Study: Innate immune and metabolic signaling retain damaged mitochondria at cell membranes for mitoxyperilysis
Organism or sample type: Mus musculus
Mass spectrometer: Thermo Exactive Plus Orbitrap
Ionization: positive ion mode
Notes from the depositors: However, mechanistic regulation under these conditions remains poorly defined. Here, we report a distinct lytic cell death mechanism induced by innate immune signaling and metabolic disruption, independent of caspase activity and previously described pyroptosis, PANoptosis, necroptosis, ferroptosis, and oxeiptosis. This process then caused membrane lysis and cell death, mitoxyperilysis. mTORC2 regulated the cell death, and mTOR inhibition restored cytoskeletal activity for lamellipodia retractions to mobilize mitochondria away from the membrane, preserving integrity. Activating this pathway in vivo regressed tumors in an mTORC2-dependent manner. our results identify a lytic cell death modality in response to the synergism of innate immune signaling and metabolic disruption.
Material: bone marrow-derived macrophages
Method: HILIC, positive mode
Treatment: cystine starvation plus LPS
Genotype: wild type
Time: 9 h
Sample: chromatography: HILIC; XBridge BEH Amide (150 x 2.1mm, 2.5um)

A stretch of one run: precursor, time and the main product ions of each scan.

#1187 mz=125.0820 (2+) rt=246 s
mz 55.0544 intens 2
mz 56.0497 intens 2
mz 57.0449 intens 2
mz 67.0291 intens 2
mz 69.0698 intens 3
mz 81.0445 intens 2
mz 83.0350 intens 3
mz 83.0558 intens 2
mz 83.0602 intens 17
mz 84.0554 intens 8
mz 84.0637 intens 8
mz 98.0710 intens 2
mz 107.0853 intens 2
mz 108.0556 intens 5
mz 125.0823 intens 100

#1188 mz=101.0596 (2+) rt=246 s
mz 55.0545 intens 4
mz 56.0497 intens 2
mz 57.0701 intens 6
mz 58.0290 intens 3
mz 59.0606 intens 100
mz 60.0446 intens 9
mz 84.0681 intens 2
mz 101.0596 intens 24

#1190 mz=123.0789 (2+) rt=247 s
mz 81.0698 intens 2
mz 82.0525 intens 100
mz 123.0799 intens 7

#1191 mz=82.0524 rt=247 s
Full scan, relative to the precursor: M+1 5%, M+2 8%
mz 54.0341 intens 34
mz 55.0312 intens 10
mz 55.0374 intens 74
mz 65.0833 intens 7
mz 66.0443 intens 7
mz 82.0525 intens 100

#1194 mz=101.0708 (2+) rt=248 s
mz 55.0546 intens 1
mz 56.0498 intens 2
mz 57.0701 intens 3
mz 58.0290 intens 2
mz 59.0606 intens 100
mz 60.0446 intens 7
mz 84.0681 intens 1
mz 101.0709 intens 10

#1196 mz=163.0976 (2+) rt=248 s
mz 54.0341 intens 100
mz 55.0545 intens 6
mz 57.0701 intens 16
mz 59.0494 intens 11
mz 81.0447 intens 76
mz 82.0525 intens 9
mz 89.0596 intens 13
mz 95.0603 intens 4
mz 105.0334 intens 15
mz 107.0491 intens 7
mz 107.0854 intens 4
mz 110.0711 intens 4
mz 122.0712 intens 63
mz 123.0790 intens 8
mz 135.0803 intens 4
mz 136.0869 intens 8
mz 140.0817 intens 5
mz 163.0977 intens 74

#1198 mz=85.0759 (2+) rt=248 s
mz 58.0653 intens 10
mz 67.0544 intens 13
mz 68.0495 intens 26
mz 85.0760 intens 100

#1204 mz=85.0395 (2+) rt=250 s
mz 58.0653 intens 1
mz 67.0543 intens 1
mz 68.0495 intens 2
mz 85.0396 intens 100

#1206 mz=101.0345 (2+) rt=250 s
mz 55.0545 intens 2
mz 56.0497 intens 3
mz 57.0701 intens 5
mz 58.0290 intens 3
mz 59.0606 intens 100
mz 60.0446 intens 9
mz 84.0682 intens 2
mz 101.0345 intens 6

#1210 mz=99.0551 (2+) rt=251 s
mz 54.0342 intens 4
mz 55.0375 intens 5
mz 55.0545 intens 3
mz 56.0497 intens 23
mz 57.0450 intens 28
mz 58.0290 intens 31
mz 58.0527 intens 4
mz 58.0654 intens 14
mz 59.0606 intens 2
mz 71.0491 intens 2
mz 71.0604 intens 4
mz 72.0444 intens 21
mz 79.0541 intens 3
mz 81.0446 intens 3
mz 81.0698 intens 6
mz 82.0480 intens 23
mz 82.0650 intens 27
mz 99.0552 intens 100

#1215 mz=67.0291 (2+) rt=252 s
mz 67.0291 intens 100
mz 67.0543 intens 1

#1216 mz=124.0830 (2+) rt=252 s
mz 82.0525 intens 1
mz 83.0239 intens 1
mz 83.0559 intens 2
mz 83.0603 intens 5
mz 124.0869 intens 100

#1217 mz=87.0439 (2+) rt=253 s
mz 53.0026 intens 3
mz 56.0497 intens 2
mz 59.0494 intens 55
mz 59.0606 intens 7
mz 60.0446 intens 2
mz 69.0699 intens 6
mz 69.9924 intens 1
mz 70.0652 intens 31
mz 87.0440 intens 100

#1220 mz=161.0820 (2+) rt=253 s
mz 54.0341 intens 7
mz 59.0494 intens 14
mz 67.0291 intens 7
mz 68.0495 intens 34
mz 69.0448 intens 6
mz 79.0290 intens 32
mz 93.0447 intens 53
mz 95.0603 intens 13
mz 96.0443 intens 15
mz 105.0698 intens 5
mz 111.0552 intens 5
mz 119.0603 intens 11
mz 119.0855 intens 8
mz 120.0556 intens 96
mz 121.0634 intens 31
mz 133.1011 intens 10
mz 134.0712 intens 20
mz 161.0821 intens 100

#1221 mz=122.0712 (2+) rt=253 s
mz 54.0341 intens 9
mz 58.0290 intens 2
mz 62.9292 intens 1
mz 67.0291 intens 1
mz 68.0495 intens 1
mz 81.0209 intens 2
mz 81.0447 intens 18
mz 82.0525 intens 13
mz 94.0731 intens 1
mz 95.0603 intens 8
mz 105.0446 intens 1
mz 106.0731 intens 1
mz 122.0712 intens 100

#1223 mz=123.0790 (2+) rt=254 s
mz 81.0699 intens 2
mz 82.0525 intens 100
mz 123.0801 intens 10

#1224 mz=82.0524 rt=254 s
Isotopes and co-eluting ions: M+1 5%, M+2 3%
mz 50.9534 intens 6
mz 54.0341 intens 16
mz 55.0374 intens 33
mz 67.0291 intens 8
mz 82.0525 intens 100

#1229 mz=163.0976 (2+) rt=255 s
mz 54.0341 intens 88
mz 55.0545 intens 10
mz 57.0701 intens 28
mz 59.0493 intens 6
mz 81.0447 intens 78
mz 82.0525 intens 8
mz 89.0596 intens 21
mz 95.0603 intens 7
mz 101.0961 intens 5
mz 107.0492 intens 8
mz 107.0854 intens 8
mz 110.0711 intens 6
mz 121.1009 intens 6
mz 122.0473 intens 5
mz 122.0712 intens 66
mz 123.0789 intens 11
mz 136.0868 intens 14
mz 163.0977 intens 100

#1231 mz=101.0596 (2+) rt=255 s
mz 55.0545 intens 2
mz 56.0497 intens 3
mz 57.0701 intens 4
mz 58.0289 intens 2
mz 59.0606 intens 100
mz 60.0446 intens 8
mz 84.0681 intens 2
mz 101.0596 intens 10

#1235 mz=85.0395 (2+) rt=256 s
mz 58.0654 intens 1
mz 67.0543 intens 1
mz 68.0495 intens 3
mz 85.0396 intens 100

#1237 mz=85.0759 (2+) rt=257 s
mz 57.0449 intens 5
mz 58.0654 intens 12
mz 67.0543 intens 12
mz 68.0495 intens 28
mz 85.0759 intens 100

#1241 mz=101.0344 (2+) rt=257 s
mz 55.0545 intens 1
mz 56.0498 intens 2
mz 57.0701 intens 4
mz 58.0290 intens 2
mz 59.0606 intens 100
mz 60.0446 intens 8
mz 84.0681 intens 2
mz 101.0345 intens 5

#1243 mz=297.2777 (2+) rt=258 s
mz 55.0545 intens 33
mz 57.0701 intens 63
mz 67.0543 intens 30
mz 69.0699 intens 100
mz 71.0855 intens 45
mz 81.0698 intens 61
mz 83.0854 intens 94
mz 85.1011 intens 32
mz 93.0698 intens 35
mz 95.0854 intens 69
mz 97.0647 intens 31
mz 97.1011 intens 84
mz 107.0854 intens 41
mz 109.1011 intens 41
mz 111.1168 intens 36
mz 121.1011 intens 63
mz 135.1167 intens 66
mz 149.1324 intens 42

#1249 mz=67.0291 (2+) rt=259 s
mz 67.0291 intens 100
mz 67.0543 intens 1

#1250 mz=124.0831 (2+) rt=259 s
mz 82.0526 intens 1
mz 83.0238 intens 1
mz 83.0560 intens 2
mz 83.0603 intens 5
mz 97.0759 intens 1
mz 124.0869 intens 100

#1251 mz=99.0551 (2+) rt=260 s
mz 55.0375 intens 4
mz 56.0498 intens 21
mz 57.0450 intens 36
mz 58.0290 intens 32
mz 58.0528 intens 5
mz 58.0654 intens 9
mz 67.0543 intens 4
mz 69.0699 intens 4
mz 71.0491 intens 4
mz 71.0604 intens 6
mz 72.0444 intens 18
mz 79.0542 intens 6
mz 81.0447 intens 3
mz 81.0698 intens 11
mz 82.0417 intens 4
mz 82.0480 intens 23
mz 82.0651 intens 30
mz 99.0552 intens 100

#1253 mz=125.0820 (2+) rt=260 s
mz 55.0545 intens 3
mz 69.0336 intens 5
mz 69.0699 intens 4
mz 81.0446 intens 2
mz 81.0697 intens 2
mz 83.0351 intens 5
mz 83.0491 intens 3
mz 83.0558 intens 3
mz 83.0603 intens 16
mz 83.0854 intens 2
mz 84.0554 intens 7
mz 84.0593 intens 1
mz 84.0637 intens 10
mz 97.0647 intens 3
mz 107.0854 intens 7
mz 108.0555 intens 2
mz 125.0824 intens 100

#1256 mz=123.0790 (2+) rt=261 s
mz 81.0698 intens 2
mz 82.0525 intens 100
mz 123.0802 intens 12

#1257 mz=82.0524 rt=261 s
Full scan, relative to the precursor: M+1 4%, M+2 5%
mz 54.0341 intens 10
mz 55.0375 intens 39
mz 67.0291 intens 13
mz 82.0525 intens 100

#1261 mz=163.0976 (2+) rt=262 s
mz 54.0341 intens 84
mz 55.0545 intens 18
mz 57.0701 intens 50
mz 81.0447 intens 69
mz 82.0525 intens 9
mz 83.0854 intens 7
mz 89.0597 intens 36
mz 95.0603 intens 3
mz 101.0960 intens 9
mz 107.0491 intens 11
mz 107.0702 intens 5
mz 107.0856 intens 2
mz 122.0712 intens 60
mz 123.0791 intens 7
mz 135.0803 intens 8
mz 136.0869 intens 11
mz 140.0818 intens 2
mz 163.0977 intens 100

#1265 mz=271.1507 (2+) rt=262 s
mz 55.0545 intens 14
mz 57.0701 intens 66
mz 59.0494 intens 7
mz 69.0699 intens 27
mz 71.0855 intens 39
mz 73.0648 intens 8
mz 81.0698 intens 10
mz 83.0854 intens 23
mz 85.1011 intens 19
mz 89.0596 intens 7
mz 95.0854 intens 10
mz 97.0647 intens 8
mz 97.1011 intens 15
mz 103.0753 intens 37
mz 117.0909 intens 20
mz 131.1067 intens 6
mz 135.1168 intens 6
mz 271.1510 intens 100

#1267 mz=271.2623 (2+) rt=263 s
mz 55.0545 intens 21
mz 57.0701 intens 100
mz 59.0494 intens 8
mz 69.0699 intens 39
mz 71.0855 intens 53
mz 73.0648 intens 10
mz 81.0698 intens 13
mz 83.0854 intens 33
mz 85.1011 intens 25
mz 89.0596 intens 10
mz 95.0855 intens 15
mz 97.0648 intens 9
mz 97.1011 intens 21
mz 103.0753 intens 51
mz 117.0909 intens 29
mz 121.1011 intens 9
mz 131.1066 intens 9
mz 271.2626 intens 44

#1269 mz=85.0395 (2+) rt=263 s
mz 56.0497 intens 1
mz 58.0654 intens 2
mz 67.0543 intens 2
mz 68.0495 intens 6
mz 85.0396 intens 100

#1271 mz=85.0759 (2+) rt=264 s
mz 58.0653 intens 12
mz 67.0543 intens 11
mz 68.0495 intens 34
mz 85.0760 intens 100

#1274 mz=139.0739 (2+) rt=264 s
mz 57.0212 intens 16
mz 57.0450 intens 9
mz 58.0290 intens 10
mz 59.0606 intens 9
mz 68.9972 intens 9
mz 81.0447 intens 11
mz 93.0698 intens 31
mz 95.0855 intens 20
mz 97.0648 intens 42
mz 97.0760 intens 7
mz 98.0474 intens 100
mz 98.0712 intens 20
mz 111.0077 intens 8
mz 111.0804 intens 11
mz 112.0504 intens 8
mz 121.1011 intens 63
mz 122.0712 intens 15
mz 139.0752 intens 64

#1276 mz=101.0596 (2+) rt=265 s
mz 55.0545 intens 3
mz 56.0498 intens 2
mz 57.0701 intens 9
mz 58.0290 intens 2
mz 59.0606 intens 100
mz 60.0446 intens 7
mz 84.0682 intens 2
mz 101.0597 intens 10

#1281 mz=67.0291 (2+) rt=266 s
mz 65.0387 intens 1
mz 67.0291 intens 100

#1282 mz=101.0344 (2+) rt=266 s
mz 55.0545 intens 2
mz 56.0497 intens 3
mz 57.0701 intens 7
mz 58.0290 intens 3
mz 59.0606 intens 100
mz 60.0446 intens 7
mz 84.0681 intens 2
mz 101.0345 intens 7

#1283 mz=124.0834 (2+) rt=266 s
mz 73.8635 intens 1
mz 82.0525 intens 1
mz 83.0559 intens 2
mz 83.0603 intens 5
mz 97.0759 intens 1
mz 124.0869 intens 100

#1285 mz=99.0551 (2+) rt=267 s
mz 53.0389 intens 4
mz 54.0341 intens 4
mz 55.0375 intens 4
mz 56.0497 intens 23
mz 57.0450 intens 37
mz 58.0290 intens 35
mz 58.0483 intens 5
mz 58.0528 intens 3
mz 58.0653 intens 13
mz 69.0699 intens 4
mz 71.0491 intens 9
mz 71.0603 intens 5
mz 72.0444 intens 23
mz 79.0542 intens 6
mz 81.0698 intens 8
mz 82.0480 intens 21
mz 82.0650 intens 25
mz 99.0552 intens 100

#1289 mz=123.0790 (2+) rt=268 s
mz 67.0542 intens 1
mz 81.0698 intens 3
mz 82.0525 intens 100
mz 95.0854 intens 1
mz 123.0803 intens 49

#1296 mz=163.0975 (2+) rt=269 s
mz 54.0341 intens 86
mz 55.0545 intens 8
mz 57.0701 intens 26
mz 81.0447 intens 80
mz 82.0525 intens 11
mz 89.0596 intens 21
mz 95.0603 intens 5
mz 101.0960 intens 5
mz 107.0854 intens 6
mz 110.0711 intens 6
mz 121.1012 intens 8
mz 122.0475 intens 7
mz 122.0712 intens 65
mz 123.0790 intens 9
mz 135.0803 intens 5
mz 136.0869 intens 12
mz 145.1011 intens 5
mz 163.0977 intens 100

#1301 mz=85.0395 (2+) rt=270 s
mz 58.0654 intens 1
mz 67.0543 intens 2
mz 68.0495 intens 3
mz 85.0396 intens 100

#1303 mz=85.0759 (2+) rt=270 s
mz 57.0450 intens 5
mz 58.0654 intens 13
mz 65.0387 intens 5
mz 67.0543 intens 23
mz 68.0496 intens 25
mz 85.0760 intens 100

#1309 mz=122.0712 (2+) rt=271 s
mz 54.0341 intens 10
mz 58.0290 intens 1
mz 62.9292 intens 1
mz 67.0291 intens 1
mz 68.0495 intens 1
mz 70.0651 intens 1
mz 81.0209 intens 2
mz 81.0447 intens 17
mz 82.0525 intens 12
mz 94.0731 intens 1
mz 95.0603 intens 8
mz 105.0447 intens 1
mz 106.0732 intens 1
mz 122.0712 intens 100

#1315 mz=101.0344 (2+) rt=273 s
mz 55.0545 intens 2
mz 56.0497 intens 2
mz 57.0337 intens 3
mz 57.0701 intens 4
mz 58.0290 intens 2
mz 59.0606 intens 100
mz 60.0446 intens 8
mz 84.0681 intens 1
mz 101.0345 intens 5

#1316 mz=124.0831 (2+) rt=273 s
mz 56.0497 intens 1
mz 73.8623 intens 1
mz 82.0524 intens 1
mz 83.0559 intens 2
mz 83.0603 intens 6
mz 97.0759 intens 1
mz 124.0869 intens 100

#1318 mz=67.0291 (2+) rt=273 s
mz 67.0291 intens 100
mz 67.0543 intens 1

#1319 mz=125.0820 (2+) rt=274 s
mz 55.0545 intens 5
mz 67.0291 intens 2
mz 69.0336 intens 6
mz 69.0699 intens 6
mz 79.0542 intens 1
mz 81.0446 intens 3
mz 81.0697 intens 3
mz 83.0351 intens 3
mz 83.0491 intens 4
mz 83.0603 intens 17
mz 83.0853 intens 3
mz 84.0555 intens 9
mz 84.0636 intens 11
mz 97.0648 intens 7
mz 98.0712 intens 3
mz 107.0854 intens 8
mz 108.0554 intens 3
mz 125.0824 intens 100

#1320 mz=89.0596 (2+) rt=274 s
mz 51.9490 intens 2
mz 52.5981 intens 3
mz 58.0290 intens 24
mz 58.8697 intens 2
mz 65.5750 intens 3
mz 70.7080 intens 3
mz 70.8287 intens 2
mz 71.0437 intens 3
mz 71.0684 intens 5
mz 72.0443 intens 14
mz 75.7491 intens 3
mz 89.0596 intens 100
mz 94.8417 intens 3
mz 95.1222 intens 3
mz 107.0702 intens 4

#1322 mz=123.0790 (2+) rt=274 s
mz 67.0543 intens 1
mz 81.0698 intens 2
mz 82.0525 intens 100
mz 95.0854 intens 1
mz 123.0803 intens 34

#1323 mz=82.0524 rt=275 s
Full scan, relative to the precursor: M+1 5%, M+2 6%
mz 54.0341 intens 42
mz 55.0374 intens 76
mz 65.9566 intens 7
mz 67.0417 intens 13
mz 76.0695 intens 6
mz 82.0525 intens 100

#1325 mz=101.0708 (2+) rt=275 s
mz 55.0546 intens 2
mz 56.0498 intens 2
mz 57.0338 intens 5
mz 57.0701 intens 4
mz 58.0290 intens 2
mz 59.0606 intens 100
mz 60.0446 intens 8
mz 84.0682 intens 2
mz 101.0709 intens 10

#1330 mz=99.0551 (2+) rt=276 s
mz 53.0389 intens 2
mz 54.0341 intens 3
mz 55.0375 intens 4
mz 56.0497 intens 18
mz 57.0450 intens 35
mz 58.0290 intens 33
mz 58.0528 intens 3
mz 58.0654 intens 10
mz 71.0491 intens 4
mz 71.0604 intens 4
mz 72.0444 intens 18
mz 79.0542 intens 6
mz 81.0447 intens 3
mz 81.0698 intens 8
mz 82.0418 intens 3
mz 82.0480 intens 18
mz 82.0651 intens 25
mz 99.0552 intens 100

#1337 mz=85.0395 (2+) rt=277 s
mz 58.0653 intens 2
mz 67.0544 intens 3
mz 68.0495 intens 5
mz 85.0396 intens 100

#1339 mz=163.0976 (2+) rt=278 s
mz 54.0341 intens 93
mz 55.0545 intens 10
mz 57.0701 intens 28
mz 81.0447 intens 75
mz 82.0525 intens 10
mz 89.0596 intens 21
mz 95.0602 intens 5
mz 101.0960 intens 4
mz 107.0701 intens 4
mz 107.0855 intens 6
mz 121.1012 intens 6
mz 122.0473 intens 5
mz 122.0712 intens 70
mz 123.0791 intens 9
mz 136.0870 intens 12
mz 140.0819 intens 7
mz 145.1013 intens 8
mz 163.0977 intens 100

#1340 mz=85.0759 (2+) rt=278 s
mz 56.0497 intens 6
mz 57.0449 intens 4
mz 58.0654 intens 13
mz 67.0543 intens 20
mz 68.0495 intens 25
mz 85.0760 intens 100

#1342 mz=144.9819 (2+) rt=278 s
mz 57.0701 intens 2
mz 62.9292 intens 14
mz 80.9394 intens 2
mz 89.0597 intens 2
mz 103.9554 intens 5
mz 121.9661 intens 100
mz 144.9821 intens 2

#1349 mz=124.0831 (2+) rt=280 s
mz 82.0525 intens 1
mz 83.0238 intens 1
mz 83.0560 intens 2
mz 83.0603 intens 5
mz 97.0760 intens 1
mz 124.0869 intens 100

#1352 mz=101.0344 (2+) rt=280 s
mz 55.0545 intens 1
mz 56.0498 intens 2
mz 57.0701 intens 3
mz 58.0290 intens 2
mz 59.0606 intens 100
mz 60.0446 intens 8
mz 84.0682 intens 2
mz 101.0345 intens 6

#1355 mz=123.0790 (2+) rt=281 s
mz 82.0525 intens 100
mz 123.0799 intens 7

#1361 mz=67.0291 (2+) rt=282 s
mz 67.0292 intens 100

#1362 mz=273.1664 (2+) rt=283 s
mz 57.0701 intens 1
mz 58.0654 intens 1
mz 273.1667 intens 100

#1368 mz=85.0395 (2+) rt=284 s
mz 58.0654 intens 1
mz 68.0496 intens 2
mz 85.0396 intens 100

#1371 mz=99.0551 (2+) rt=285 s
mz 54.0341 intens 5
mz 55.0374 intens 3
mz 56.0497 intens 17
mz 57.0211 intens 1
mz 57.0450 intens 34
mz 58.0290 intens 43
mz 58.0528 intens 4
mz 58.0654 intens 9
mz 71.0491 intens 3
mz 71.0603 intens 4
mz 72.0444 intens 28
mz 79.0541 intens 3
mz 81.0447 intens 1
mz 81.0698 intens 4
mz 82.0417 intens 3
mz 82.0480 intens 24
mz 82.0650 intens 22
mz 99.0552 intens 100

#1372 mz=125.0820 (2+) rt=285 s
mz 83.0558 intens 3
mz 83.0603 intens 17
mz 84.0554 intens 6
mz 84.0637 intens 7
mz 108.0554 intens 3
mz 125.0824 intens 100

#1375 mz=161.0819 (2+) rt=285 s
mz 54.0341 intens 8
mz 67.0291 intens 5
mz 68.0495 intens 34
mz 69.0448 intens 5
mz 79.0290 intens 29
mz 92.0494 intens 6
mz 93.0447 intens 46
mz 94.0524 intens 4
mz 95.0603 intens 11
mz 96.0443 intens 14
mz 107.0603 intens 5
mz 108.0555 intens 4
mz 111.0552 intens 6
mz 119.0603 intens 11
mz 120.0556 intens 87
mz 121.0634 intens 27
mz 134.0712 intens 15
mz 161.0821 intens 100

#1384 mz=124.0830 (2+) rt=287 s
mz 73.8624 intens 1
mz 82.0525 intens 1
mz 83.0239 intens 1
mz 83.0559 intens 2
mz 83.0603 intens 5
mz 124.0869 intens 100

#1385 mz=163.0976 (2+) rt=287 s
mz 54.0341 intens 100
mz 55.0545 intens 5
mz 57.0701 intens 14
mz 81.0447 intens 82
mz 82.0525 intens 9
mz 83.0855 intens 1
mz 89.0596 intens 12
mz 95.0603 intens 3
mz 101.0960 intens 2
mz 107.0702 intens 3
mz 110.0713 intens 2
mz 122.0474 intens 6
mz 122.0712 intens 65
mz 123.0790 intens 8
mz 136.0869 intens 9
mz 140.0817 intens 7
mz 146.0711 intens 1
mz 163.0977 intens 74

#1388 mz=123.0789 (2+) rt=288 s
mz 82.0525 intens 100
mz 123.0797 intens 6

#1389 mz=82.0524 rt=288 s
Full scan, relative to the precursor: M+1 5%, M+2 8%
mz 54.0341 intens 23
mz 55.0375 intens 41
mz 67.0291 intens 4
mz 82.0525 intens 100

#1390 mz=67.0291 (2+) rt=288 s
mz 67.0291 intens 100
mz 67.0542 intens 1

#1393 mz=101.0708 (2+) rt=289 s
mz 55.0545 intens 2
mz 56.0498 intens 2
mz 57.0338 intens 6
mz 57.0701 intens 4
mz 58.0290 intens 1
mz 59.0606 intens 100
mz 60.0446 intens 8
mz 75.0440 intens 2
mz 84.0681 intens 1
mz 101.0709 intens 8

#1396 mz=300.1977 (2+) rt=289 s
mz 57.0701 intens 22
mz 58.0654 intens 11
mz 81.0698 intens 18
mz 85.0647 intens 28
mz 123.1167 intens 50
mz 140.1433 intens 9
mz 143.0940 intens 100
mz 159.0651 intens 24
mz 184.1332 intens 14
mz 193.1385 intens 22
mz 202.1073 intens 45
mz 216.1228 intens 70
mz 227.1387 intens 11
mz 245.1491 intens 25
mz 250.1539 intens 31
mz 302.1955 intens 11
mz 324.2162 intens 9
mz 459.2694 intens 11
